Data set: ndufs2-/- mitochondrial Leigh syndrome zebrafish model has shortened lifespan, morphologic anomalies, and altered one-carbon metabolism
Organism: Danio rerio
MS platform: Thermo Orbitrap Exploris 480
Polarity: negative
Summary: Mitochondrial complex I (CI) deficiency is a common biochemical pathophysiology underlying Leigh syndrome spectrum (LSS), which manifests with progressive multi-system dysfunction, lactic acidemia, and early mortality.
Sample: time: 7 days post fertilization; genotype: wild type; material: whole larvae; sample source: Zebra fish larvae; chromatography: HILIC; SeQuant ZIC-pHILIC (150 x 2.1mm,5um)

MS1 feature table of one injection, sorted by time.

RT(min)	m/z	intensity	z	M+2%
10.06	132.995	1.9e5	-	-
10.06	206.968	1.9e5	-	-
10.06	372.971	1.9e5	-	-
10.06	617.954	1.7e5	-	-
10.06	154.975	1.4e5	-	-
10.06	219.015	1.2e5	-	-
10.09	270.940	2.1e6	-	-
10.09	180.982	2.0e6	1	-
10.09	303.084	1.3e6	-	-
10.09	287.954	1.0e6	-	-
10.09	269.943	5.6e5	-	-
10.09	189.022	4.5e5	-	-
10.09	348.917	3.7e5	-	-
10.09	289.950	3.6e5	-	-
10.09	186.965	2.5e5	-	-
10.09	208.936	2.4e5	-	-
10.09	158.010	1.9e5	-	-
10.09	170.979	1.3e5	-	-
10.09	415.094	1.3e5	-	-
10.09	188.025	1.3e5	-	-
10.09	228.206	1.2e5	-	-
10.11	298.918	4.8e5	-	-
10.11	194.941	2.6e5	-	-
10.11	194.937	2.6e5	-	-
10.11	185.155	1.3e5	-	-
10.13	232.884	2.0e6	-	-
10.13	176.917	2.0e6	-	-
10.13	207.993	1.4e6	1	5
10.13	195.927	1.2e6	-	-
10.13	148.955	1.8e5	-	-
10.13	641.913	1.6e5	-	-
10.16	472.783	5.6e5	-	-
10.16	314.877	4.4e5	-	-
10.16	178.964	3.7e5	-	-
10.16	959.897	2.2e5	-	-
10.16	338.855	1.9e5	-	-
10.16	241.181	1.7e5	-	-
10.16	142.051	1.5e5	-	-
10.16	135.945	1.5e5	-	-
10.16	745.876	1.2e5	-	-
10.16	197.923	1.1e5	-	-
10.16	156.940	1.1e5	-	-
10.18	195.927	1.7e6	-	-
10.18	625.927	6.4e5	-	-
10.18	456.809	4.9e5	-	-
10.18	259.840	2.9e5	-	-
10.18	603.957	2.8e5	-	-
10.18	198.919	2.5e5	-	-
10.18	709.114	1.9e5	-	-
10.18	723.895	1.8e5	-	-
10.18	304.087	1.6e5	-	-
10.18	491.016	1.6e5	-	-
10.18	330.843	1.6e5	-	-
10.18	217.909	1.6e5	-	-
10.18	276.877	1.5e5	-	-
10.18	508.854	1.4e5	-	-
10.18	218.886	1.4e5	-	-
10.18	627.924	1.2e5	-	-
10.18	143.108	1.1e5	-	-
10.21	174.938	1.8e6	-	-
10.21	336.860	1.3e6	-	-
10.21	165.020	1.1e6	-	-
10.21	97.960	9.3e5	-	-
10.21	352.833	6.6e5	-	-
10.21	218.906	6.4e5	-	-
10.21	118.942	5.4e5	-	-
10.21	196.886	4.8e5	-	-
10.21	254.895	4.7e5	3	-
10.21	236.884	4.4e5	-	-
10.21	314.865	3.9e5	-	-
10.21	330.852	2.7e5	-	-
10.21	592.732	2.6e5	-	-
10.21	434.827	2.3e5	-	-
10.21	178.913	2.1e5	-	-
10.21	234.882	2.0e5	-	-
10.21	198.928	2.0e5	-	-
10.21	234.880	2.0e5	-	-
10.21	218.914	1.9e5	-	-
10.21	178.951	1.8e5	-	-
10.21	450.801	1.8e5	-	-
10.21	492.880	1.6e5	-	-
10.21	134.916	1.2e5	-	-
10.21	292.896	1.2e5	-	-
10.21	150.971	1.1e5	-	-
10.21	458.805	1.1e5	-	-
10.23	488.757	2.8e5	-	-
10.23	702.039	1.7e5	-	-
10.23	254.904	1.6e5	-	-
10.23	389.292	1.6e5	-	-
10.23	368.807	1.5e5	-	-
10.23	294.887	1.2e5	-	-
10.25	236.939	3.4e5	-	-
10.25	450.973	3.1e5	-	-
10.25	202.000	1.7e5	-	-
10.25	216.982	1.4e5	-	-
10.25	608.706	1.3e5	-	-
10.25	354.829	1.2e5	-	-
10.25	239.202	1.2e5	-	-
10.28	174.938	1.9e6	-	-
10.28	94.981	1.2e6	-	-
